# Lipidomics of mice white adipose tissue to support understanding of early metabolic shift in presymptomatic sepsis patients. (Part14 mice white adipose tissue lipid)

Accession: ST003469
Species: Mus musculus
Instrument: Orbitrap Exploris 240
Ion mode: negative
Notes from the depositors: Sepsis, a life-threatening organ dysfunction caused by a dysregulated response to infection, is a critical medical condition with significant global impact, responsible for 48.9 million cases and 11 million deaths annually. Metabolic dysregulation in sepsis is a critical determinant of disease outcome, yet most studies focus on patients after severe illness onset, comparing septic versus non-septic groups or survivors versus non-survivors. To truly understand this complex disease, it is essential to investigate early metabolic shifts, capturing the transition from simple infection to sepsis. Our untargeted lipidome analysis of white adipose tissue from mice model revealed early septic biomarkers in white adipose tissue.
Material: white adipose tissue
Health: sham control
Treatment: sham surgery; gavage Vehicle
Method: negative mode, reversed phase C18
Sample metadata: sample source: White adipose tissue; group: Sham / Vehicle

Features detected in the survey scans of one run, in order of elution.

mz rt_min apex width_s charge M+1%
730.821 21.03 1.3e5 8 - -
847.812 21.03 1.3e5 6 - -
203.074 21.03 1.3e5 10 - -
824.808 21.03 1.2e5 5 - -
582.880 21.04 5.5e5 8 1 15
650.867 21.04 5.3e5 7 - -
718.854 21.04 4.6e5 6 1 17
786.841 21.04 3.4e5 7 1 18
672.858 21.04 3.3e5 7 - -
702.877 21.04 2.8e5 7 - -
666.842 21.04 1.9e5 7 - -
870.802 21.04 1.5e5 5 1 38
400.909 21.04 1.5e5 6 - -
254.917 21.04 1.5e5 8 - -
780.824 21.04 1.4e5 9 - -
530.867 21.04 1.3e5 11 - -
1006.779 21.04 1.3e5 5 - -
226.966 21.05 9.0e5 11 1 15
514.893 21.05 4.7e5 9 1 7
446.905 21.05 4.2e5 11 - -
734.828 21.05 1.9e5 6 - -
598.854 21.05 1.8e5 9 - -
848.812 21.05 1.5e5 9 - -
916.800 21.05 1.3e5 5 - -
764.848 21.05 1.2e5 7 - -
378.918 21.06 6.3e5 13 - -
866.796 21.06 1.3e5 7 - -
560.886 21.07 1.5e5 12 - -
526.867 21.07 1.3e5 5 - -
310.931 21.08 3.8e5 15 - -
420.841 21.08 1.8e5 13 - -
644.850 21.08 1.7e5 13 - -
628.873 21.08 1.6e5 9 1 24
712.837 21.11 1.6e5 13 - -
242.943 21.12 5.3e5 27 1 6
492.898 21.14 1.3e5 13 1 30
424.911 21.15 1.4e5 19 - -
508.876 21.18 2.5e5 19 - -
272.959 21.18 1.5e5 20 - -
576.863 21.19 2.2e5 16 1 16
249.978 21.25 1.0e6 3 1 8
225.897 21.25 9.6e5 3 - -
239.949 21.25 8.9e5 3 - -
227.894 21.25 3.1e5 3 - -
241.946 21.25 2.8e5 3 - -
352.853 21.25 2.5e5 3 - -
205.988 21.25 2.2e5 3 - -
638.833 21.29 1.8e5 25 - -
352.853 21.80 9.4e5 3 - -
498.788 21.80 5.1e5 5 - -
231.932 21.80 3.0e5 3 - -
241.946 21.80 2.5e5 3 - -
205.988 21.80 2.3e5 3 - -
304.870 21.80 2.0e5 3 - -
361.889 21.80 1.6e5 3 - -
323.997 21.80 1.3e5 3 - -
